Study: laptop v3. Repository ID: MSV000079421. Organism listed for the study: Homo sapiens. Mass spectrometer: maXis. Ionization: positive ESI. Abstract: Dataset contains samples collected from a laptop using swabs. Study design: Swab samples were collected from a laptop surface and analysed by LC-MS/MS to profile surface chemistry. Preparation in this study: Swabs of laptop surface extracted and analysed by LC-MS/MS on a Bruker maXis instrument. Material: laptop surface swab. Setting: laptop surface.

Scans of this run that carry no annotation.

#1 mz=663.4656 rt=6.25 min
184.0740 3
191.1007 1
193.1226 1
205.0910 1
227.1494 1
281.1927 1
293.2069 1
317.1540 1
318.2135 1
331.2411 1
353.2643 1
363.2219 1
363.2778 1
365.1312 1
365.2592 1
367.2828 1
455.3434 1
545.3484 1
546.3686 1
647.3994 1
661.4260 3
663.4655 100

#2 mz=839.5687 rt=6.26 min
135.1189 2
145.1022 2
184.0720 2
247.0885 2
275.1796 2
365.1395 2
399.2285 2
433.2930 2
463.2716 2
467.3261 2
470.2845 2
479.2767 2
511.3318 2
529.2704 2
545.3504 2
707.4968 2
720.0442 2
800.6030 2
820.6907 2
836.5028 2
837.5291 2
839.5692 100

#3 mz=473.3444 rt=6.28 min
91.0530 1
111.1139 1
151.0757 1
156.0757 1
159.1197 1
168.1559 1
173.0648 1
173.0949 1
181.0366 1
213.1742 1
249.9473 1
264.2721 1
265.0744 1
276.1965 1
306.8239 1
349.1389 1
414.1253 1
416.3174 1
460.0399 1
461.3203 1
471.3313 1
473.3453 100

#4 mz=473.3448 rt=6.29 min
49.0055 1
101.8673 1
105.0716 1
107.0854 1
120.0899 1
129.0641 2
133.0663 1
149.0950 2
151.0683 1
161.1337 1
218.0063 1
218.1796 1
243.2213 1
278.0899 1
323.1952 1
349.8004 1
374.4350 1
409.4040 1
466.0088 1
471.3076 3
471.3396 1
473.3452 100

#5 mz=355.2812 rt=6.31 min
117.0690 10
119.0505 10
147.1155 8
153.0176 8
163.1472 9
167.1388 11
171.0329 8
175.1455 14
226.1344 8
227.1373 11
233.0735 7
237.1624 7
274.1907 8
293.1887 9
293.2773 9
297.2683 9
312.0252 12
318.1422 11
321.2533 10
347.2278 7
353.2579 10
355.2806 100

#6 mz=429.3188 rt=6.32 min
101.0561 1
106.8914 1
107.0855 1
111.0427 2
126.0659 1
129.0665 1
135.1203 1
146.1042 1
171.1083 1
178.1054 1
179.1020 2
199.1499 1
206.2031 1
257.1429 1
264.1880 1
324.3403 1
369.7553 1
387.3778 1
395.2964 1
402.0063 1
403.2951 1
429.3186 100

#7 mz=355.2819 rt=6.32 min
97.0741 12
109.1003 11
121.0660 15
126.1083 15
127.0726 12
152.0598 10
159.0284 9
165.0966 15
171.1161 12
185.1209 10
189.1660 10
201.1601 9
208.1236 10
223.1659 10
229.1317 9
245.2289 9
254.1683 11
268.1655 11
285.7088 11
329.9655 15
353.2716 17
355.2806 100

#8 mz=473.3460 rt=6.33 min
61.0731 10
95.0859 9
104.0587 11
107.0846 9
109.1024 10
121.9538 11
123.1138 15
136.9316 10
147.1131 11
151.0785 10
153.0964 9
179.0882 9
179.1834 12
213.0378 9
221.9170 13
243.0818 9
263.0903 11
275.2224 9
345.2483 9
355.2252 13
372.1913 12
473.3455 100

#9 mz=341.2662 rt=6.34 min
87.9813 7
105.0333 12
105.0529 7
105.1361 5
116.9573 7
119.0831 6
131.0143 5
131.0871 5
132.0794 7
133.0066 6
135.1248 5
151.0072 6
163.0764 7
164.0781 5
179.0833 6
180.1146 5
193.0668 5
194.0489 6
250.7999 6
263.0869 7
313.1642 6
341.2657 100

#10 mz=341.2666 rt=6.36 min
95.0530 11
105.0367 19
105.0642 12
107.0826 10
119.0831 7
133.0434 6
151.1124 10
153.0152 9
161.0611 10
163.0711 9
164.1114 8
182.1514 6
183.9998 7
190.2013 8
201.0614 9
201.1685 7
205.0796 9
277.0928 8
289.1645 6
294.2078 6
311.7585 6
341.2654 100

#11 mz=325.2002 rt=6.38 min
102.0501 7
109.0962 12
135.0117 9
137.1016 10
145.0989 8
149.1024 12
156.0111 9
177.0958 9
181.0340 8
187.0605 7
192.1121 8
202.1061 11
209.0484 10
213.1220 9
214.0840 12
239.0773 11
253.1042 13
264.0039 8
269.1372 16
270.1349 12
285.1882 10
325.1956 100

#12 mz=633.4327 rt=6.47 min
109.1045 11
125.0986 13
147.0936 10
173.0620 21
211.1002 10
244.8893 11
245.1460 10
245.1881 14
247.1275 13
317.1750 28
319.1867 14
321.2531 15
331.1872 11
475.3086 16
489.2794 13
513.3668 12
514.3754 11
517.2981 15
574.3287 14
630.4149 10
631.4131 40
633.4319 100

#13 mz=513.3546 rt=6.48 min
102.0239 23
119.0836 43
133.1025 35
137.1321 23
145.1004 31
157.1021 29
159.1172 58
163.0718 22
178.1362 31
185.1343 41
189.1576 25
191.1791 25
199.1526 34
203.1398 31
255.1996 25
331.2222 32
387.3385 23
398.2777 26
399.2829 26
436.3257 27
511.3431 33
513.3499 100

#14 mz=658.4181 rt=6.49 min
107.0831 20
167.1071 28
227.1323 17
245.1367 13
245.1893 13
267.1651 13
311.2558 25
317.1699 13
333.2452 14
387.2419 16
423.3235 13
465.3530 16
473.3575 16
500.3648 12
575.4077 19
605.3649 13
655.4173 29
655.4540 28
656.3198 12
656.3936 16
656.4431 18
658.4171 100

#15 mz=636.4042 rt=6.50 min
107.0840 7
159.1150 7
167.1035 6
183.1376 7
184.0726 8
217.1249 6
229.1564 7
270.2013 7
311.2557 11
317.1712 38
318.1757 8
319.2226 6
325.2002 10
339.2523 9
513.3725 7
574.3345 6
633.3238 57
633.3823 19
633.4360 22
634.3316 24
634.4265 16
636.4061 100

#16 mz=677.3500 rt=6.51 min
107.0857 13
109.0645 14
121.1022 18
142.9368 17
151.1137 15
184.0763 34
197.1313 20
205.1165 17
227.1323 15
259.1349 13
260.1729 12
335.2006 16
338.1197 14
357.2294 12
381.2301 15
425.2708 16
557.4009 22
558.3972 14
674.4640 19
675.3924 32
675.4412 41
677.3528 100

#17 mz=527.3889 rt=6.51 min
109.1024 31
111.0824 21
121.1032 29
159.1181 29
166.1351 19
189.1668 31
191.1815 29
243.2119 21
247.1240 24
251.1023 34
297.1725 29
311.2514 25
329.2037 26
339.1878 19
347.2253 20
355.2214 32
363.2076 27
413.2621 28
465.2279 20
487.3595 20
524.3419 19
527.3926 100

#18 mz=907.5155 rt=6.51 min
123.1153 30
283.0186 100
353.2312 30
355.3002 27
358.2411 21
393.1405 22
471.2952 25
495.3189 20
545.3046 22
549.3156 21
579.3606 25
629.4633 29
630.4733 28
647.4844 83
648.4849 39
889.5170 33
890.4891 26
903.4970 27
903.5183 24
905.5311 69
905.5498 27
907.5196 80

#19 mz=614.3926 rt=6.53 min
121.1011 12
123.0833 7
137.1295 5
151.1112 7
185.0777 5
191.1087 7
191.1448 8
195.1027 6
235.1509 5
272.1400 6
273.2204 5
276.1371 5
299.1975 5
319.1897 9
383.1937 5
485.3294 5
531.3960 6
611.3986 20
612.3376 6
612.3937 10
612.4636 5
614.3928 100

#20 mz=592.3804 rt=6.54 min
144.0827 3
148.0868 3
157.1012 4
249.1427 3
251.1718 3
267.1611 4
283.1467 3
285.1858 3
291.1563 3
307.1620 4
311.2609 3
336.2151 3
427.2333 3
435.3143 4
551.3344 17
552.3423 7
555.3962 3
577.3947 3
589.3704 12
589.3978 8
590.4022 5
592.3796 100

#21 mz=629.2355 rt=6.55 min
109.1026 9
135.1151 7
137.1002 8
147.1303 7
159.2093 7
249.1390 12
261.1101 56
265.1419 8
285.2014 12
287.0904 13
317.1752 12
321.2433 9
388.2431 7
409.1252 19
410.1337 16
507.1957 26
589.1349 7
613.4047 8
627.3787 14
627.4297 13
627.4659 8
629.2317 100

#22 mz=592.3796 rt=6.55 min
247.1263 10
265.1429 8
267.2062 12
282.1542 8
311.2488 26
333.1707 7
335.2087 7
347.2618 7
357.2452 8
474.2753 8
551.3340 19
552.3385 7
553.3461 8
573.4541 8
576.1416 8
577.3650 10
588.3463 8
589.3409 13
589.4004 30
590.3645 23
590.4019 16
592.3800 100

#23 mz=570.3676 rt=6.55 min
121.1012 2
169.0159 2
191.1434 2
207.0998 2
223.1437 2
235.1887 2
249.1122 3
257.1496 3
267.0925 2
297.2278 2
311.2379 3
357.7452 2
366.1414 3
399.1255 2
415.2801 2
439.2662 3
444.3111 3
453.3349 3
533.3872 2
567.3600 7
568.3770 5
570.3674 100

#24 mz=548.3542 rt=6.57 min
107.0880 3
125.0938 3
205.0030 2
209.0860 3
221.1241 3
225.1132 3
245.1368 5
245.1899 2
247.1248 2
251.1260 3
261.1084 4
279.1492 3
291.2652 2
308.2401 2
347.2570 3
405.2108 2
435.2750 2
529.3574 3
531.2352 2
545.3467 22
546.3544 13
548.3535 100

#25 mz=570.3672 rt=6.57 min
99.0533 4
111.1174 4
113.0615 4
135.1142 6
139.0552 4
173.0990 4
179.1129 5
187.1043 4
189.1635 4
197.0804 4
205.1938 4
233.1863 4
275.1255 6
280.2001 4
317.2084 5
359.2219 4
501.8881 4
527.3283 4
566.1946 4
567.3757 13
568.3812 6
570.3680 100

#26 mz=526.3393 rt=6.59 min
107.0856 2
121.1056 2
135.0787 2
147.1118 2
155.1058 2
167.1069 2
169.1268 2
203.1165 2
231.1364 2
233.1144 2
245.1386 2
293.1718 2
293.2074 2
313.2703 3
387.2605 2
393.2471 2
413.2721 3
451.3219 2
511.3590 2
523.3387 3
524.3683 3
526.3400 100

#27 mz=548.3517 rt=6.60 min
125.0965 3
164.1495 3
175.1431 3
191.1086 3
193.0890 4
227.1265 5
237.0614 3
239.1326 4
277.2119 4
313.2750 4
339.2868 6
367.2740 4
387.2408 4
401.3040 3
446.3245 4
491.3558 4
519.3484 5
529.3685 5
545.3472 25
545.3943 9
546.3478 16
548.3536 100

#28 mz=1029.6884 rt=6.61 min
133.0984 13
143.0818 9
227.1215 9
275.2001 10
331.2237 11
417.2569 12
439.2321 10
501.2796 10
521.3372 11
535.3776 8
537.3451 11
549.3250 9
559.3253 8
618.3802 9
635.3876 9
667.4051 10
717.5114 11
783.5389 10
1026.6417 9
1026.6814 11
1027.6354 17
1029.6924 100

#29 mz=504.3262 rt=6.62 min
105.0671 2
113.0950 2
171.1034 2
223.1538 2
233.1123 4
273.1738 2
293.2066 3
316.7001 2
332.2145 1
336.1162 1
369.2351 2
454.9396 1
480.3268 2
485.3457 2
501.3217 2
501.3359 4
501.3489 4
501.3692 1
502.3051 2
502.3341 3
502.3807 2
504.3255 100

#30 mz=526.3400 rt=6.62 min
121.0987 6
125.0919 6
145.1107 5
149.1348 5
163.1098 5
175.1111 7
189.0892 5
191.1025 5
191.1842 9
211.1494 6
217.1203 5
249.1465 9
289.1719 7
317.2043 6
329.2085 5
337.2318 6
353.3273 5
387.2411 14
415.2262 5
523.3647 10
524.3654 9
526.3387 100

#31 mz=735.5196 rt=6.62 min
125.0920 4
173.0977 6
195.0637 4
267.1188 5
331.1928 4
349.1909 4
353.1740 5
391.2303 5
393.2782 4
418.2289 4
437.2108 6
465.2515 6
545.3407 4
547.3560 5
548.3641 5
572.2412 4
674.4507 5
717.4440 4
731.5054 4
732.4595 5
733.4693 12
735.5209 100

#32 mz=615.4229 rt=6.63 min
91.0574 10
109.1012 11
135.0462 10
141.0835 9
155.9711 9
258.8080 9
309.1653 14
317.1690 22
319.1983 11
331.1852 10
351.1776 15
365.1386 11
415.2708 11
424.3401 10
499.2974 14
501.3658 10
503.3153 11
545.2957 11
549.3947 9
612.3931 10
613.3848 21
615.4207 100

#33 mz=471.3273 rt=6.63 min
95.0823 16
106.1256 14
123.1115 16
147.0840 13
161.0937 15
177.0056 14
177.0611 13
183.0702 15
202.1327 12
218.8614 13
241.0856 15
243.1311 13
258.1782 15
287.8030 15
288.8633 14
294.2620 12
339.2881 16
347.2608 14
421.0939 14
455.3300 14
469.3132 47
471.3274 100

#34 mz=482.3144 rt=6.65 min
123.1167 2
133.0880 3
175.1531 3
176.1049 2
202.1315 2
205.0939 2
215.1753 3
244.1061 2
263.1631 2
269.2289 3
285.2339 3
301.0105 2
386.2282 2
395.2531 2
407.3407 2
441.3103 2
454.1518 2
479.3148 4
479.3429 5
480.3096 3
480.3463 2
482.3130 100

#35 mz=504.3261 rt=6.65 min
111.0807 6
207.1376 6
222.0831 8
225.1124 8
229.2492 7
233.1179 21
273.1791 18
274.1869 9
277.1917 6
293.2072 7
317.1679 9
363.1609 7
390.2050 7
408.2021 7
417.7552 6
457.2992 6
465.3722 6
501.3611 13
501.8387 6
502.3197 11
502.3569 14
504.3257 100

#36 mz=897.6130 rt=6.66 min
105.0715 2
149.0967 2
171.1182 2
175.1195 2
183.1003 2
184.0702 3
215.1388 2
275.1979 2
311.1728 2
427.2115 2
483.2776 2
493.3401 2
515.3721 2
531.3618 2
614.3675 2
893.5684 2
894.5330 2
894.5551 3
894.5943 2
895.5408 3
895.5904 3
897.6138 100

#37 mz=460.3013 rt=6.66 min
121.0312 2
131.1352 2
161.1219 2
167.1545 2
190.1604 2
195.0950 2
203.1026 3
221.2188 2
242.1344 2
245.1607 2
303.1848 2
315.1987 2
317.1824 2
325.7246 2
331.1845 2
333.2359 2
392.2231 2
417.3330 2
444.3194 2
457.3430 2
458.3253 2
460.3019 100

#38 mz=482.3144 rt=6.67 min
109.1021 5
121.0947 5
139.1092 5
139.1467 5
147.1158 5
151.1134 6
217.1590 6
235.1633 5
242.1375 6
243.1380 8
255.1458 5
255.2286 6
259.0679 6
267.1509 6
282.2076 6
363.2260 6
363.2495 6
445.3119 6
479.3292 12
480.2938 9
480.3409 18
482.3134 100

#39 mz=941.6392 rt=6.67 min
141.0829 7
163.1120 10
184.0721 13
192.1482 8
243.1132 7
333.2032 9
377.1920 8
427.2162 9
431.2551 9
433.2422 7
491.3211 8
505.3333 10
571.3329 7
609.3467 9
615.4170 8
631.4359 10
692.4812 7
724.4485 10
937.6168 7
938.6043 9
939.6123 12
941.6390 100

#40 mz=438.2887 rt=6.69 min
121.1011 4
125.0921 3
152.1188 4
156.0981 3
183.0995 3
187.1534 3
197.1947 3
203.0910 3
220.1816 3
249.1764 3
271.1666 3
273.2335 3
312.9956 3
317.1926 3
342.2988 3
356.2944 3
378.2814 3
381.2614 3
381.3599 4
435.3007 4
436.3034 4
438.2892 100

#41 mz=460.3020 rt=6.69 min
109.1045 4
111.1077 4
113.0275 4
147.1194 3
149.1219 4
153.0900 6
154.0911 5
157.0855 4
193.0835 4
207.0807 4
209.1634 4
311.1619 4
316.1664 4
331.1985 4
441.3167 5
443.3197 5
457.2823 6
457.3314 7
458.2855 5
458.3486 5
458.4087 4
460.3018 100

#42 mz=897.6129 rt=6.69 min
99.0512 7
145.1050 10
171.1006 13
277.1491 9
287.1561 9
361.2455 8
367.2336 16
401.2412 8
415.2483 9
427.2104 10
428.2906 7
481.2657 8
493.3192 7
569.3378 7
637.4080 11
637.4415 7
655.4230 7
730.4421 7
731.4922 8
895.5493 12
895.6288 18
897.6119 100

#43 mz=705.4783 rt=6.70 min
97.1035 14
145.0644 11
162.1810 11
163.1110 11
197.0860 12
209.1347 14
317.1678 12
365.1361 22
366.1432 12
377.2525 13
401.2299 12
407.2046 12
408.2342 11
519.3333 16
690.4658 16
694.4274 12
701.4322 13
701.4683 13
703.3718 13
703.4222 39
703.4751 32
705.4826 100

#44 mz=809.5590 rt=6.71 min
135.1179 1
143.1151 1
161.1014 1
165.0628 1
184.0749 4
185.0747 1
207.0891 1
211.1172 1
261.1906 1
281.1890 1
322.1378 1
369.1627 1
401.2608 1
485.2849 1
503.3271 1
551.3228 1
594.7166 1
677.3967 1
680.2526 1
806.5722 1
807.5226 2
809.5601 100

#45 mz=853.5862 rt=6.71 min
172.1060 2
190.1436 3
219.7980 3
229.1406 4
261.1841 4
306.2214 2
343.2263 3
363.2492 2
429.2448 2
501.3393 3
521.3318 2
525.3154 3
555.8784 3
577.3246 2
767.4904 3
850.4720 2
850.5845 3
850.6470 3
851.5142 4
851.5644 4
852.0597 2
853.5823 100

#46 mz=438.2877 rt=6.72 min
111.0803 8
159.0810 8
164.0476 8
168.9819 9
175.1165 8
188.1228 9
189.1648 8
199.0643 8
201.1543 9
201.1853 8
204.1777 9
234.0064 9
347.1832 8
353.2415 8
359.7025 8
399.2637 8
435.3074 10
436.2156 8
436.2571 9
436.2849 8
436.3213 12
438.2871 100

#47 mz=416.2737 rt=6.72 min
102.0681 17
107.0875 9
109.0707 8
109.1024 9
110.1016 9
135.1179 16
208.2153 9
231.1527 9
235.1638 9
237.2328 16
263.1127 10
271.2449 14
300.3275 9
303.2430 11
305.2081 10
313.1988 11
379.1789 9
381.3232 11
398.2854 9
401.3470 12
413.3114 18
416.2766 100

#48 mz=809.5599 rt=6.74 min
121.1000 2
133.0983 2
162.1353 2
165.0892 3
184.0736 9
185.0746 2
199.1793 2
227.1291 2
234.7797 2
253.1072 2
267.1622 2
269.1888 2
271.2056 2
432.8124 2
449.3205 2
467.2973 2
498.2407 2
695.4570 2
806.5552 2
807.5001 4
807.5527 3
809.5591 100

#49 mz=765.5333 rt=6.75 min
121.1029 1
149.1363 1
151.1169 1
209.1201 1
267.1587 1
277.2217 1
294.0678 1
333.8199 1
388.0079 1
401.3285 1
427.2619 1
445.2285 1
465.3409 1
489.3149 1
509.3229 1
541.3561 1
622.4464 1
707.4444 1
761.4234 1
761.4955 1
763.4988 2
765.5318 100

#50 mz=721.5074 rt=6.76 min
307.1566 1
333.1408 1
403.2363 1
420.2438 1
421.2530 1
465.3294 1
519.2892 1
545.3452 1
565.3563 1
579.3522 1
718.4738 1
719.4582 3
721.5068 100

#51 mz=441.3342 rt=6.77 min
97.0603 42
107.0831 39
121.0638 38
133.1022 100
135.1217 43
158.1093 41
158.9606 37
163.1442 43
168.0939 38
169.1018 40
175.1033 43
188.1280 38
195.1168 36
197.1367 37
200.1487 40
210.1355 41
267.1742 51
269.2061 40
349.2946 39
365.3250 44
425.3411 39
439.2944 43

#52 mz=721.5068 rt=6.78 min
123.0454 1
149.0990 1
151.1147 1
158.1543 1
184.0707 1
193.1303 1
246.9100 1
249.1113 1
267.1570 1
347.2313 1
377.1641 1
461.2964 1
471.2362 1
493.3149 1
507.3122 1
529.3348 1
535.3462 1
563.3632 1
716.3981 1
718.4860 1
719.4515 2
721.5065 100

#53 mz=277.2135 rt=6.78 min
71.0346 8
108.0704 17
108.1262 11
116.0901 10
122.1009 10
134.0600 71
140.9111 8
148.0866 12
149.0756 11
149.9436 11
150.0561 66
151.0629 100
152.0661 8
166.0868 53
167.0938 10
181.1007 10
185.1046 10
188.0735 8
192.2277 8
207.0551 9
219.1116 9
222.0087 9

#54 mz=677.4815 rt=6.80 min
175.1491 1
193.1242 1
277.1476 1
284.1444 1
293.2093 1
349.2727 1
353.2593 1
361.2218 1
365.1275 1
377.2269 1
391.2365 1
408.2377 1
446.2444 1
477.2755 1
494.3245 1
515.3643 1
559.3625 1
562.3483 1
674.4131 1
674.4706 1
675.4525 2
677.4805 100

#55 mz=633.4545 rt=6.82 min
161.0988 1
261.1423 1
265.1458 1
304.2568 1
333.1703 1
334.1722 1
335.1830 1
339.2537 1
345.2628 1
353.2621 1
355.2625 1
475.3277 1
491.3403 1
630.4424 1
631.4179 5
633.4534 100

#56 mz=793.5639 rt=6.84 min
121.0988 4
151.1465 4
183.1160 4
184.0751 5
222.1569 4
225.1068 4
233.0917 5
282.2752 4
430.3337 4
433.1505 8
433.2925 6
434.1502 4
434.3552 4
435.3079 7
437.3211 4
465.3315 6
585.3527 4
702.4999 4
789.5081 6
790.5356 4
791.5013 11
793.5632 100

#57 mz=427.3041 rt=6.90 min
120.0855 2
425.2375 3
425.2874 100
427.2980 15

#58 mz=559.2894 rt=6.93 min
95.0628 13
100.0453 13
142.9366 19
150.0997 15
166.1071 13
172.1297 19
177.1594 13
221.1611 13
231.1289 13
235.1345 15
236.9453 13
247.1649 14
261.1467 41
293.1709 13
313.2755 23
321.2376 17
321.2751 13
439.3492 14
479.3339 15
480.3293 18
557.3762 34
559.2911 100

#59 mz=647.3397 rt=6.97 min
119.0886 9
121.1013 6
131.0164 6
142.9430 8
209.1129 5
239.0895 7
325.2679 5
337.2398 8
361.2353 6
483.3547 6
489.3141 7
527.3855 22
528.3841 7
529.3466 6
529.3943 6
531.3606 5
543.3914 7
567.3881 6
638.7709 5
644.4481 10
645.4307 15
647.3400 100

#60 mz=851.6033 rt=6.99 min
157.1000 3
167.0641 2
227.1340 3
276.1235 2
301.1999 2
325.2806 2
353.2282 3
370.3136 3
371.2287 2
375.2818 2
445.2477 2
455.2735 3
463.7620 2
506.3250 2
511.3322 3
553.3666 2
563.3749 3
780.4178 3
831.2739 2
849.4779 4
849.5726 6
851.6060 100
